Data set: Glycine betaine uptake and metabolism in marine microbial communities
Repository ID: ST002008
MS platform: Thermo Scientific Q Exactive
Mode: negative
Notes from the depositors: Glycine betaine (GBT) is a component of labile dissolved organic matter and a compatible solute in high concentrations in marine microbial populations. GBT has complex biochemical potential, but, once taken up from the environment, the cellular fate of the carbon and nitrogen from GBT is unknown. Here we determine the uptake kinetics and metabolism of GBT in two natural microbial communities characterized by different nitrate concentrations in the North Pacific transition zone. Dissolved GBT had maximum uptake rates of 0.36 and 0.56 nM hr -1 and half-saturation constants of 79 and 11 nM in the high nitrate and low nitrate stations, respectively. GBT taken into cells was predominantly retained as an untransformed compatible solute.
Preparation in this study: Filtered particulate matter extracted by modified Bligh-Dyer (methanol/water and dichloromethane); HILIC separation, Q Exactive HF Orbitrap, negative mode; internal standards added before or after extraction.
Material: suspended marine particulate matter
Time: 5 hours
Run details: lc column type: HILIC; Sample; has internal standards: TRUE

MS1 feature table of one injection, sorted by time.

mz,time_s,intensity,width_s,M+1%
92.0242,673,5.7e5,4,-
65.0133,673,5.4e5,9,-
122.0349,673,3.4e5,8,-
246.9300,673,2.6e5,56,-
61.0170,673,2.3e5,8,-
187.0614,673,1.8e5,19,-
122.9664,674,8.9e4,12,-
166.0219,675,4.8e5,16,-
346.8725,675,1.5e5,23,-
88.0028,675,1.2e5,15,-
101.0596,676,2.7e5,31,-
95.9790,676,1.5e5,21,-
91.0581,677,5.9e5,12,-
125.0346,677,1.1e5,10,-
180.9575,678,4.0e5,105,-
149.0460,680,1.8e5,8,-
348.8701,680,1.4e5,22,-
117.0185,680,9.7e4,6,-
88.0392,681,2.1e5,13,-
191.9752,683,1.4e5,8,-
198.0780,683,1.4e5,19,-
293.1763,683,1.3e5,8,-
146.0239,683,1.1e5,6,-
60.8696,684,6.6e5,4,-
237.1244,684,1.4e5,19,-
198.9557,685,1.5e5,62,-
155.0584,686,5.2e5,16,-
265.9104,686,1.3e5,8,-
190.0730,686,1.0e5,16,-
214.9334,687,2.0e5,72,-
115.0390,687,1.9e5,22,-
256.2363,687,1.2e5,12,-
63.9995,688,1.4e5,14,-
243.0991,688,1.1e5,4,-
61.9984,689,2.1e5,8,-
85.0284,689,1.2e5,16,-
162.9593,690,1.2e5,9,-
78.9176,691,1.4e5,13,-
253.9026,691,1.3e5,22,-
267.0725,692,2.2e5,13,-
118.0400,693,3.6e5,8,-
186.0781,693,3.2e5,9,-
173.0825,693,1.1e5,7,-
256.9467,694,1.7e5,48,-
101.0233,694,1.2e5,11,-
348.8695,695,1.8e5,11,-
322.9189,695,1.6e5,13,-
102.0549,695,1.4e5,16,-
256.9112,695,1.2e5,20,-
92.0494,696,1.0e5,8,-
82.0286,699,5.2e5,15,-
99.0189,699,2.3e5,13,-
189.0774,699,2.0e5,22,-
114.0186,699,1.5e5,9,-
112.9845,700,1.1e5,18,-
141.0005,700,1.0e5,17,-
121.0509,702,6.6e5,7,-
120.0557,702,6.5e5,6,-
130.0401,702,6.5e5,7,-
157.0512,702,6.3e5,7,-
122.0349,702,5.9e5,6,-
68.0130,702,5.7e5,7,-
159.0668,702,4.6e5,8,-
123.0554,702,4.4e5,5,-
105.0447,702,4.3e5,6,-
150.0665,702,4.2e5,6,-
61.0270,702,3.4e5,21,-
147.0668,702,3.3e5,6,-
177.0776,702,3.2e5,7,-
95.0239,702,3.2e5,9,-
133.0510,702,3.2e5,17,-
138.0663,702,2.8e5,6,-
162.0665,702,2.6e5,10,-
61.0056,702,2.5e5,19,-
280.9057,702,2.3e5,26,-
198.0780,702,2.3e5,13,-
80.0105,702,1.7e5,8,-
97.0396,702,1.7e5,15,-
227.9918,702,2.0e5,19,-
138.0187,702,1.3e5,11,-
304.9207,704,1.1e5,7,-
145.0610,705,2.6e5,13,-
339.9046,705,2.3e5,25,-
293.1761,705,1.4e5,9,-
105.9347,706,1.0e5,19,-
272.9244,707,1.7e5,54,-
181.0138,709,1.1e5,7,-
85.0283,709,1.1e5,7,-
131.0354,710,5.5e5,5,-
162.0665,710,2.4e5,21,-
76.9902,711,3.3e5,149,-
61.0044,711,2.6e5,11,-
134.9810,711,1.6e5,62,-
331.1150,711,1.4e5,9,-
80.9156,712,1.4e5,15,-
171.1383,712,1.2e5,20,-
352.1463,713,5.6e5,12,-
211.0373,713,1.2e5,5,-
389.1263,713,1.1e5,8,-
341.1094,714,2.3e5,8,-
146.0236,714,8.6e4,7,-
375.1316,716,2.8e5,12,-
416.1455,716,1.6e5,7,-
92.0243,716,6.4e5,5,-
171.0668,716,6.2e5,10,-
157.0511,716,5.9e5,11,-
121.0509,716,5.7e5,13,-
133.0510,716,5.7e5,8,-
134.0350,716,5.2e5,7,-
118.0400,716,5.2e5,17,-
186.0780,716,4.7e5,7,-
147.0667,716,4.6e5,6,-
68.0130,716,4.5e5,16,-
159.0668,716,4.3e5,8,-
175.0616,716,4.3e5,5,-
122.0348,716,4.3e5,6,-
189.0773,716,4.1e5,5,-
138.0663,716,3.9e5,9,-
90.0086,716,3.4e5,7,-
124.0506,716,3.2e5,10,-
172.0622,716,2.7e5,8,-
110.0349,716,2.7e5,15,-
133.0397,716,2.4e5,10,-
61.0050,716,2.3e5,7,-
198.0780,716,2.3e5,11,-
216.0887,716,2.3e5,8,-
213.0885,716,2.2e5,8,-
173.0457,716,1.8e5,12,-
97.0395,716,1.4e5,8,-
114.0185,716,1.4e5,14,-
375.1188,717,1.8e5,14,-
141.0005,718,1.0e5,6,-
112.9846,719,1.1e5,11,-
137.9396,722,9.2e4,15,-
61.9982,723,2.0e5,8,-
346.0560,723,1.3e5,8,-
265.9104,723,9.4e4,9,-
95.0239,724,2.4e5,6,-
74.0235,724,1.9e5,56,-
139.0314,725,2.4e5,8,-
80.9156,725,1.3e5,7,-
213.0737,726,1.6e5,7,-
80.0105,727,1.4e5,28,-
116.9333,727,1.1e5,7,-
198.9556,729,1.1e5,16,-
373.0239,729,1.0e5,8,-
60.9784,730,2.3e5,12,-
141.0005,730,9.6e4,7,-
78.9176,730,1.2e5,14,-
317.0551,731,3.4e5,10,-
60.9572,732,1.9e5,7,-
129.0911,732,1.1e5,7,-
128.0343,733,5.7e5,10,-
61.0038,733,4.6e5,10,-
168.0271,733,4.1e5,10,-
102.0549,733,3.8e5,11,-
186.0252,733,3.5e5,12,-
226.0182,733,2.3e5,15,-
112.9981,733,1.4e5,32,-
202.0029,734,1.8e5,15,-
114.0185,734,1.6e5,18,-
208.0200,734,1.4e5,9,-
60.9666,734,1.4e5,7,-
131.0353,735,5.6e5,12,-
161.0449,735,2.5e5,10,-
187.0618,735,1.8e5,19,-
116.0243,735,1.7e5,6,-
216.0888,735,1.5e5,10,-
190.0730,735,1.5e5,6,-
61.0359,736,3.4e5,73,-
85.0283,736,1.1e5,10,-
162.0665,737,2.3e5,16,-
88.0028,737,1.4e5,21,-
134.9810,740,1.5e5,17,-
129.0183,740,1.3e5,5,-
112.9845,740,1.2e5,29,-
227.9937,741,2.1e5,31,-
121.0509,742,5.3e5,8,-
186.0781,742,4.0e5,5,-
61.0169,742,3.1e5,21,-
61.0270,742,3.0e5,47,-
138.0663,742,2.0e5,20,-
173.0460,742,1.5e5,20,-
122.0349,744,4.9e5,5,-
105.0447,744,4.8e5,6,-
133.0510,744,4.3e5,6,-
171.0669,744,4.2e5,6,-
150.0664,744,3.8e5,8,-
159.0668,744,3.5e5,15,-
107.0433,744,3.2e5,15,-
177.0775,744,2.4e5,17,-
198.0781,744,1.8e5,11,-
63.9995,744,1.5e5,21,-
61.0095,744,1.4e5,14,-
146.0350,744,1.4e5,8,-
132.0292,746,1.5e5,18,-
245.9141,746,9.8e4,10,-
230.9674,746,9.2e4,7,-
84.0079,748,2.1e5,25,-
87.0076,748,1.9e5,31,-
256.9467,748,1.2e5,25,-
304.9206,749,1.1e5,17,-
136.0507,749,6.3e5,5,-
92.0242,749,5.5e5,6,-
68.0130,749,5.3e5,7,-
148.0507,749,5.3e5,8,-
120.0556,749,4.9e5,7,-
163.0617,749,4.9e5,6,-
122.0349,749,4.6e5,6,-
82.0286,749,4.5e5,7,-
134.0350,749,4.4e5,6,-
107.0239,749,3.3e5,4,-
65.9972,749,3.0e5,7,-
111.0553,749,2.9e5,6,-
110.0348,749,2.9e5,6,-
135.9441,749,2.6e5,80,-
124.0506,749,2.2e5,14,-
114.9352,749,2.2e5,90,-
99.0189,749,1.9e5,9,-
202.0730,749,1.8e5,9,-
125.0345,749,1.7e5,10,-
80.9156,749,1.7e5,32,-
253.9025,749,1.1e5,6,-
141.0005,749,9.9e4,7,-
129.0183,749,8.3e4,5,-
81.0446,750,4.2e5,6,-
95.0239,750,2.8e5,16,-
265.9103,751,2.1e5,15,-
147.0290,752,4.5e5,17,-
222.9146,752,2.1e5,38,-
77.0534,753,3.1e5,9,-
73.0283,753,2.6e5,22,-
214.0800,753,2.0e5,24,-
137.9396,753,1.4e5,17,-
112.9981,754,1.6e5,16,-
192.9720,754,9.1e4,10,-
171.0154,755,5.9e5,12,-
118.0400,755,5.5e5,13,-
90.0086,755,2.2e5,9,-
107.0239,755,2.0e5,5,-
146.0715,755,2.0e5,28,-
222.9297,755,1.0e5,5,-
92.0242,756,4.2e5,9,-
145.0133,756,1.5e5,17,-
160.0509,757,8.1e4,8,-
248.9225,758,1.1e5,12,-
60.9667,759,1.7e5,5,-
101.0233,759,1.4e5,36,-
228.0702,759,8.0e4,7,-
162.0666,760,1.7e5,14,-
61.0169,761,2.4e5,10,-
80.0105,762,1.5e5,87,-
174.9737,763,1.0e5,7,-
125.8989,764,1.5e5,18,-
105.9347,764,9.0e4,9,-
60.9745,765,2.0e5,22,-
415.1118,765,1.5e5,7,-
60.9787,766,1.7e5,5,-
92.0494,766,1.4e5,55,-
108.0192,766,1.2e5,7,-
137.9396,766,8.5e4,8,-
352.1463,767,4.4e5,11,-
61.0269,767,2.7e5,17,-
375.1189,767,2.2e5,12,-
375.1315,767,2.0e5,14,-
63.9995,767,1.3e5,9,-
60.9667,768,2.1e5,7,-
107.0238,768,1.3e5,11,-
351.0412,768,1.2e5,10,-
61.9981,769,1.9e5,5,-
339.9046,769,1.7e5,29,-
129.0911,769,1.2e5,8,-
181.0136,769,2.2e5,10,-
134.9809,772,1.8e5,41,-
171.1383,772,1.6e5,68,-
101.0233,772,1.5e5,35,-
227.9892,773,2.1e5,54,-
118.0400,774,5.6e5,4,-
171.0668,774,4.6e5,6,-
157.0511,774,4.0e5,4,-
147.0667,774,2.8e5,4,-
133.0510,774,2.7e5,16,-
144.0557,774,1.5e5,7,-
80.9156,776,1.1e5,7,-
203.9284,777,1.6e5,16,-
346.8738,777,1.1e5,8,-
148.9610,778,4.9e5,100,-
249.9703,778,1.4e5,26,-
112.9981,778,1.3e5,13,-
103.0025,779,3.3e5,18,-
61.0169,779,3.0e5,9,-
61.0269,780,3.4e5,16,-
304.9208,780,1.4e5,5,-
338.8964,780,1.1e5,7,-
173.9770,781,1.2e5,10,-
162.0665,782,1.9e5,16,-
74.0235,782,1.7e5,26,-
94.9919,782,1.1e5,34,-
60.9666,783,2.3e5,10,-
227.9932,783,2.0e5,11,-
257.9213,783,1.3e5,17,-
72.0079,783,1.2e5,7,-
61.0062,784,2.5e5,18,-
136.0507,785,6.0e5,6,-
82.0286,785,5.9e5,9,-
122.0348,785,4.9e5,7,-
81.0446,785,4.9e5,7,-
134.0350,785,4.8e5,5,-
157.0512,785,4.3e5,15,-
121.0509,785,4.1e5,9,-
111.0553,785,4.1e5,9,-
150.0664,785,4.0e5,8,-
124.0506,785,3.8e5,6,-
95.0239,785,2.9e5,17,-
177.0776,785,2.6e5,4,-
138.0662,785,2.4e5,8,-
189.0777,785,2.2e5,6,-
149.0460,785,1.8e5,9,-
114.0186,785,1.7e5,19,-
102.0549,785,9.0e4,7,-
199.1700,786,7.3e4,7,-
256.9111,787,1.9e5,14,-
80.9156,787,1.0e5,5,-
188.9538,789,2.2e5,48,-
87.0076,789,1.5e5,40,-
132.9834,790,5.8e5,218,-
140.9646,791,4.8e5,98,-
192.9719,791,1.2e5,5,-
214.9334,792,2.0e5,54,-
322.9186,792,1.6e5,34,-
338.8963,792,1.5e5,14,-
116.9333,792,1.1e5,12,-
246.9300,793,2.6e5,39,-
198.9556,793,1.7e5,69,-
156.9423,793,3.3e5,104,-
63.9995,793,1.6e5,10,-
105.9348,793,1.3e5,14,-
138.0187,793,1.2e5,12,-
125.8987,793,1.1e5,6,-
130.0401,794,4.8e5,8,-
120.0556,794,4.6e5,14,-
105.0447,794,4.1e5,17,-
118.0400,794,3.9e5,14,-
90.0086,794,2.6e5,9,-
280.9057,794,2.4e5,81,-
172.0621,794,2.2e5,9,-
61.9980,795,1.9e5,9,-
203.9284,795,1.3e5,9,-
245.9139,796,1.8e5,9,-
141.0005,796,8.8e4,6,-
238.9486,797,2.8e5,88,-
173.0462,797,1.4e5,8,-
102.0549,797,1.1e5,7,-
159.0667,798,2.6e5,17,-
304.9206,798,1.5e5,16,-
174.9736,798,1.4e5,54,-
256.9467,799,1.8e5,61,-
232.9239,799,1.2e5,5,-
163.0617,800,5.1e5,8,-
123.0553,800,3.8e5,15,-
175.0618,800,3.6e5,24,-
162.0664,800,3.5e5,12,-
110.0348,800,2.7e5,12,-
149.0459,800,2.5e5,9,-
265.9103,800,2.3e5,12,-
189.0776,800,2.3e5,11,-
138.0662,800,2.3e5,8,-
216.0887,800,2.1e5,10,-
190.0728,800,1.8e5,13,-
177.0774,800,1.7e5,13,-
173.0824,800,1.4e5,13,-
248.9223,800,1.2e5,8,-
164.0456,800,1.0e5,8,-
257.9475,800,8.5e4,6,-
91.0290,801,6.6e5,17,-
148.0507,801,5.3e5,7,-
65.0134,801,5.2e5,5,-
131.0353,801,4.7e5,18,-
122.0349,801,4.4e5,8,-
172.9761,801,3.5e5,65,-
107.0240,801,2.7e5,7,-
121.0396,801,2.1e5,27,-
60.9672,801,2.1e5,4,-
125.0346,801,1.9e5,6,-
97.0396,801,1.6e5,6,-
134.0714,801,1.5e5,13,-
157.0115,801,1.1e5,10,-
185.0825,801,9.1e4,10,-
190.9743,802,2.4e5,43,-
61.0052,802,2.1e5,10,-
161.0460,802,1.5e5,9,-
162.9592,802,1.2e5,17,-
60.9662,803,2.5e5,11,-
244.9035,803,1.5e5,32,-
348.8694,803,1.3e5,15,-
146.0237,803,1.2e5,8,-
112.9981,804,1.8e5,38,-
249.9703,804,1.5e5,31,-
339.9044,805,2.0e5,24,-
125.8988,805,8.4e4,20,-
